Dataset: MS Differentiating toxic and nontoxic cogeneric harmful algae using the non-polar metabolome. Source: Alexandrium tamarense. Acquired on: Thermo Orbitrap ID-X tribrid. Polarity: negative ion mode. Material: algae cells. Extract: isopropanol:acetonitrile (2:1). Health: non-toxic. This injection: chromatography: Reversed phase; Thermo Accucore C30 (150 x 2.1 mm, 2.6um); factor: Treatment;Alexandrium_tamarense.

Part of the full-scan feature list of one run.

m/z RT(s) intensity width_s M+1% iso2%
341.913 41 4.3e5 2 - -
197.808 42 1.7e7 2 - -
195.811 42 1.3e7 2 - -
199.805 42 7.8e6 2 - -
201.802 42 1.8e6 2 - -
153.869 42 1.3e6 3 - -
155.866 42 9.9e5 3 - -
207.837 42 9.5e5 2 - -
205.840 42 9.3e5 2 - -
255.823 42 5.8e5 2 - -
257.820 42 5.5e5 2 - -
160.842 42 6.0e6 4 2 101
164.836 42 2.0e6 4 9 11
345.130 43 1.1e6 10 15 -
283.130 43 7.4e5 12 14 -
713.474 44 1.1e6 11 32 32
182.930 44 5.1e5 6 13 -
157.908 44 6.2e5 6 - -
234.841 44 5.6e5 6 26 63
215.033 44 5.5e5 6 - -
266.925 44 5.4e5 6 14 -
330.917 44 4.6e5 6 29 66
216.981 44 4.3e5 7 - -
252.902 45 6.6e6 5 3 95
244.870 45 3.0e6 5 2 44
242.873 45 2.2e6 6 3 -
256.896 45 2.0e6 5 3 15
253.903 45 1.7e6 5 8 83
376.910 45 1.3e6 6 - -
366.881 45 8.0e5 5 - -
226.966 45 7.4e5 8 7 17
232.844 45 4.7e5 4 26 -
262.931 46 4.9e6 6 4 65
263.931 46 1.3e6 6 12 40
216.937 46 1.3e6 6 3 35
378.908 46 8.6e5 7 30 25
368.879 46 8.4e5 6 30 42
245.871 46 6.7e5 5 8 37
243.874 46 5.8e5 5 - -
155.911 46 8.3e5 7 13 -
279.921 46 7.0e5 6 25 -
377.911 47 4.3e5 7 - -
272.960 48 4.4e6 11 6 30
386.939 48 1.1e6 9 38 42
273.960 49 1.1e6 11 15 15
487.306 49 1.0e6 7 25 37
723.503 49 8.5e5 7 - -
220.098 49 4.4e5 4 - -
158.978 49 6.3e6 13 4 16
159.979 49 9.1e5 13 13 -
297.134 49 5.7e5 7 17 -
153.868 51 6.8e5 8 - -
197.808 52 1.9e7 5 3 48
195.811 52 1.4e7 5 2 -
201.802 52 1.9e6 5 - -
205.840 52 1.1e6 5 - -
207.837 52 1.0e6 6 - -
193.816 52 9.3e5 4 - -
389.137 52 7.6e5 7 19 35
155.865 52 6.0e5 8 - -
405.132 52 5.9e5 6 20 32
325.129 53 1.1e6 8 18 -
465.190 53 5.7e5 8 24 -
319.095 53 7.7e5 7 18 35
423.179 54 6.2e5 8 27 28
449.150 55 4.6e5 8 22 -
399.166 55 4.5e5 6 21 -
350.126 56 1.2e6 8 22 -
158.975 57 1.5e6 40 - -
562.315 59 6.2e5 8 32 33
686.321 60 5.7e5 5 33 7
359.126 60 4.4e5 7 19 34
693.458 61 6.1e5 11 - -
197.808 63 1.1e7 2 - -
195.811 63 8.0e6 2 - -
199.805 63 5.3e6 2 - -
201.802 63 1.1e6 2 - -
162.839 63 1.1e6 2 - -
160.842 63 9.7e5 2 - -
257.820 63 4.7e5 2 - -
1113.708 65 7.6e5 12 60 -
387.286 66 8.5e5 6 19 -
293.176 66 8.3e5 8 16 -
529.258 69 5.0e5 7 26 7
431.184 71 4.4e5 9 20 -
717.334 74 7.5e6 9 36 -
195.811 77 1.5e6 2 - -
199.805 77 1.1e6 2 - -
709.321 77 6.2e5 9 - -
265.148 78 1.9e7 10 13 5
939.500 78 9.3e5 6 49 13
562.956 79 6.7e5 7 14 -
787.337 79 5.7e5 9 40 -
719.349 80 2.6e7 9 38 9
297.153 80 3.9e6 10 19 6
673.344 80 5.4e5 8 35 -
985.517 81 1.4e6 21 57 20
775.431 81 1.1e6 5 39 13
509.277 82 4.5e5 3 - -
545.254 83 1.5e6 8 31 35
623.268 84 2.1e6 8 - -
669.258 84 1.6e6 8 35 7
527.254 84 8.5e5 9 25 5
833.403 84 6.6e5 8 33 12
555.280 86 3.4e7 8 31 5
819.457 86 1.0e6 5 42 92
293.213 86 7.9e5 8 20 -
624.271 86 6.9e5 8 - -
509.277 86 6.5e5 6 27 -
572.271 86 5.1e5 8 28 -
1065.565 86 4.5e5 6 57 -
559.302 89 9.0e5 8 16 -
478.272 90 2.7e6 9 30 5
745.365 90 1.2e6 8 41 12
821.473 90 6.5e5 6 51 14
612.953 90 5.9e5 10 16 -
309.174 91 7.2e6 9 16 -
823.467 91 8.5e5 7 51 14
311.169 92 1.2e7 11 18 4
557.296 92 2.0e7 8 29 -
671.274 92 1.0e6 7 31 8
289.181 92 6.9e5 7 25 -
354.203 92 4.4e5 2 - -
547.269 93 8.1e5 8 34 30
625.284 94 1.6e6 8 34 48
1055.045 94 5.3e5 5 49 61
506.334 94 1.6e7 7 26 3
446.313 94 4.3e5 8 29 -
542.747 95 1.4e7 7 16 67
540.749 95 9.6e6 7 18 -
538.751 95 2.5e6 7 17 -
546.743 95 2.2e6 7 15 -
353.200 97 3.7e6 8 17 5
343.227 97 4.6e5 9 - -
383.223 98 9.5e5 7 26 -
421.227 100 9.5e5 10 - -
397.227 101 2.2e6 8 20 5
662.950 101 2.1e6 7 16 -
397.238 102 4.3e5 5 25 -
606.364 103 3.3e7 7 37 8
448.261 103 1.2e7 6 29 4
365.248 103 1.8e6 6 27 4
562.253 103 1.4e6 7 32 6
1167.732 103 8.6e5 6 79 26
886.551 103 5.8e5 6 52 15
293.180 104 4.4e6 7 16 4
583.312 104 2.9e6 7 33 5
441.253 104 1.2e6 7 22 -
325.184 105 1.1e7 8 20 4
485.280 105 7.5e5 6 26 -
577.301 106 5.2e5 7 34 -
712.947 107 9.1e5 9 - -
509.298 108 2.4e6 6 26 3
383.259 109 6.5e5 6 29 -
507.274 110 5.7e5 6 25 -
685.179 111 2.3e6 7 40 12
555.284 112 9.8e5 6 27 -
353.212 112 2.3e6 6 27 3
158.975 112 1.2e6 13 - -
340.203 114 3.1e6 3 - -
609.328 114 9.2e5 6 36 -
427.286 115 5.0e6 5 30 4
767.493 115 7.3e5 4 55 -
337.205 116 8.0e6 5 19 -
711.399 116 3.8e6 6 35 6
307.195 116 2.3e6 6 18 6
963.386 116 8.9e5 4 83 13
339.199 116 2.0e7 5 21 5
821.436 116 3.4e6 7 45 10
669.184 117 9.9e6 6 44 11
341.212 117 1.1e6 4 28 -
672.185 117 4.5e5 6 - -
1158.552 118 5.9e5 3 64 23
381.243 119 1.7e6 4 27 4
367.228 119 2.1e6 5 26 4
509.290 120 5.5e5 5 28 -
1023.732 120 2.9e6 4 63 21
474.344 120 1.5e6 5 30 3
534.366 121 6.4e7 5 30 5
369.243 121 9.4e5 4 30 -
1164.721 121 8.9e5 4 72 35
602.352 121 5.2e5 6 39 -
381.231 121 2.4e6 5 22 5
762.944 121 1.3e6 7 17 -
709.384 122 1.7e6 6 34 8
720.400 122 8.5e5 6 32 8
594.385 123 5.6e5 4 29 -
505.303 123 8.8e5 4 28 -
425.258 124 2.1e6 4 21 5
675.353 125 6.4e6 6 42 9
683.199 125 6.8e5 4 43 19
789.331 125 5.8e5 4 60 13
473.283 125 5.4e6 4 28 4
655.205 125 1.5e6 4 41 14
395.259 125 4.6e5 4 35 -
639.173 126 5.0e6 4 44 13
685.179 126 2.3e6 4 39 13
469.285 126 1.5e6 4 24 -
513.311 126 7.9e5 4 29 -
321.210 126 3.8e6 3 16 4
351.221 126 1.7e6 4 22 13
699.194 126 6.7e5 4 47 13
611.469 126 6.3e5 3 34 -
497.328 126 5.4e5 4 43 -
879.478 127 7.1e5 8 63 -
685.215 128 8.6e5 3 41 15
812.941 128 1.4e6 5 21 -
684.433 128 8.9e5 4 41 -
397.275 129 2.1e7 4 28 4
847.488 129 3.5e6 5 45 15
854.543 129 5.7e5 3 60 19
662.346 129 5.5e5 4 36 -
833.437 129 1.3e6 4 51 -
197.808 130 6.7e5 3 - -
195.811 130 4.3e5 3 - -
835.452 130 3.7e7 4 47 12
861.467 130 7.0e5 11 56 -
170.833 130 6.8e5 3 - -
838.451 130 6.3e5 4 18 -
681.296 130 5.6e5 4 39 -
537.329 131 1.1e6 4 26 -
395.247 131 1.0e6 4 16 -
989.512 131 1.9e6 5 64 -
656.190 131 4.3e5 4 21 -
653.189 132 7.7e6 4 43 12
1007.523 132 3.1e6 7 56 20
439.274 132 8.4e5 3 25 -
747.367 132 8.3e5 5 84 -
849.468 132 7.3e5 6 51 14
701.427 132 5.9e5 3 53 -
560.380 132 5.6e5 4 36 -
991.528 133 3.5e6 8 59 21
667.168 133 1.7e6 4 45 12
369.207 133 5.8e5 3 30 -
881.494 133 4.8e5 3 52 -
686.427 133 2.6e6 3 42 9
862.938 134 2.4e6 4 18 -
339.232 134 7.4e5 4 24 -
803.426 134 6.5e5 3 50 -
816.512 134 1.0e6 4 49 15
365.236 134 1.0e6 4 16 -
707.388 134 4.4e5 4 92 -
711.231 135 7.3e5 4 45 13
818.543 135 7.0e5 3 57 16
843.454 135 2.8e6 6 52 9
825.443 135 1.4e6 4 47 -
914.564 136 4.5e6 3 58 18
703.145 136 8.7e5 4 42 51
882.574 136 8.2e5 4 72 16
720.490 136 4.8e5 4 47 -
784.522 137 6.5e5 4 46 13
827.459 138 3.9e6 7 47 -
271.228 138 4.5e5 6 19 -
816.527 138 4.3e5 4 52 -
845.470 138 3.2e6 7 52 13
409.263 138 4.9e5 4 26 -
829.475 139 3.2e6 8 53 13
1035.554 139 8.8e5 6 60 -
1017.543 139 5.0e5 4 66 -
562.395 139 5.7e6 3 31 4
863.483 139 4.2e6 9 49 14
365.248 139 2.7e6 3 30 -
327.233 139 2.0e6 4 18 -
1019.559 139 1.1e6 6 59 18
425.306 139 8.1e5 3 34 -
447.297 139 6.2e5 4 23 -
912.935 140 1.5e6 9 23 -
962.932 140 1.1e6 5 28 -
427.158 140 5.5e5 3 - -
352.285 140 5.6e5 6 29 -
1037.567 141 1.1e6 2 75 20
954.632 141 6.1e5 4 77 23
913.561 142 1.7e6 3 - -
940.580 142 6.8e5 3 52 -
871.485 142 6.8e5 7 - -
894.541 142 6.6e5 8 51 13
367.264 143 1.2e7 3 27 -
923.589 143 4.7e6 4 56 16
729.365 143 1.3e7 3 38 37
732.366 143 1.7e6 3 29 -
349.241 143 6.9e5 3 18 -
853.477 144 1.3e6 4 47 -
481.300 144 7.2e5 3 27 -
826.446 144 7.0e5 3 - -
891.515 144 6.2e5 6 55 17
443.302 144 5.5e5 3 26 -
667.533 144 7.8e7 4 39 8
666.536 144 1.8e7 4 - -
942.595 144 8.3e6 3 60 17
693.389 144 7.3e6 3 38 9
457.317 144 2.9e6 3 25 -
313.239 144 2.7e6 3 16 -
429.195 144 2.7e6 4 17 3
953.509 144 2.5e6 4 62 18
939.536 144 2.0e6 4 44 12
375.275 144 1.7e6 4 23 -
365.246 144 1.5e6 4 21 34
842.491 144 1.5e6 3 48 29
724.459 144 1.3e6 4 44 12
757.420 144 8.0e5 3 36 -
847.488 144 5.7e5 4 55 -
876.585 144 5.6e5 4 53 19
457.333 144 4.5e5 3 26 -
855.490 145 8.9e5 6 48 -
714.462 145 5.1e5 3 40 23
844.543 146 4.4e6 3 47 13
158.975 146 4.0e6 7 4 -
1012.929 146 1.1e6 6 22 -
857.506 146 7.9e5 5 44 14
921.526 146 7.5e5 5 - -
873.501 146 6.8e5 6 61 24
812.517 146 5.6e5 3 55 -
379.158 146 5.2e5 2 - -
962.932 146 9.8e5 7 22 -
959.566 146 6.5e5 3 55 20
159.975 146 4.9e5 7 - -
949.537 147 9.0e5 3 53 61
810.501 147 7.0e5 3 37 -
746.470 147 4.4e5 3 43 -
811.488 147 2.3e6 3 43 11
877.499 149 5.3e5 4 48 -
842.422 149 1.3e6 4 42 12
948.585 149 8.1e5 6 61 17
841.580 149 4.3e5 5 50 19
932.590 150 1.0e6 6 58 21
848.553 150 5.6e5 6 51 14
701.402 150 5.1e5 3 42 10
808.477 150 4.3e5 4 50 33
765.435 151 2.4e6 4 48 12
832.558 151 8.1e5 6 52 17
1062.926 151 6.5e5 8 28 -
158.975 152 5.7e5 2 - -
829.475 152 5.4e5 6 - -
772.454 152 4.6e5 4 50 -
808.501 152 4.5e5 3 56 -
915.576 153 1.5e6 4 53 27
855.595 153 5.8e5 4 48 15
839.564 154 7.1e5 4 49 -
499.365 154 4.8e5 4 30 -
655.442 154 4.7e5 3 41 -
695.404 154 5.3e6 4 41 8
783.436 155 2.8e6 3 41 10
949.518 155 5.0e5 4 53 15
973.516 155 6.5e7 4 55 20
1041.505 155 1.4e6 4 62 -
963.489 155 8.1e5 4 51 30
1902.036 155 6.8e5 4 141 99
757.420 156 7.7e6 3 40 10
872.537 156 6.7e5 3 52 21
1112.923 157 4.8e5 4 28 -
385.343 157 2.1e6 2 20 -
870.522 157 2.0e6 3 49 -
158.975 157 1.6e6 4 - -
963.534 158 1.2e6 3 62 19
698.467 158 9.8e5 3 38 10
1043.520 159 1.4e6 7 64 24
1906.068 160 4.5e6 4 121 71
975.531 160 2.3e8 5 57 20
965.505 160 1.8e6 5 61 31
1860.061 160 1.6e6 4 134 88
1689.972 160 8.7e5 4 105 56
759.436 161 3.0e7 3 44 9
929.528 161 8.5e5 4 65 28
1089.511 161 6.1e5 6 79 -
883.468 161 9.4e5 3 60 15
465.305 162 5.1e5 3 33 -
1022.658 164 9.9e5 3 66 28
481.354 164 5.6e5 3 28 -
670.472 164 4.3e5 3 37 -
723.595 164 1.3e7 2 48 11
722.599 164 3.4e6 2 - -
158.975 164 2.2e6 3 4 4
433.333 164 1.5e6 2 29 -
393.278 164 1.1e6 3 28 -
457.227 164 8.6e5 2 - -
341.269 164 7.4e5 2 24 -
732.434 164 6.7e5 3 33 -
799.465 165 3.0e6 3 42 14
403.307 165 1.6e6 3 25 -
876.585 165 7.6e5 7 46 -
1741.999 165 5.9e5 2 98 55
785.452 165 5.7e5 3 48 -
1131.754 165 5.5e5 2 86 35
801.436 165 4.7e6 3 47 26
407.296 165 3.3e6 2 26 -
885.483 165 1.5e6 3 53 12
699.423 165 7.2e5 4 54 11
787.465 165 6.1e5 4 50 15
828.454 166 1.2e6 5 53 15
1173.762 166 9.3e5 3 83 39
811.464 166 3.2e8 4 50 -
1577.930 166 1.1e7 3 97 54
765.459 166 9.7e5 4 43 -
814.472 167 9.3e6 4 16 2
1001.548 167 6.1e6 5 61 -
1768.016 167 5.2e5 4 103 -
925.442 168 2.2e6 6 68 22
735.436 168 6.5e5 4 42 -
682.526 168 4.8e5 4 30 -
879.452 169 7.3e6 4 46 13
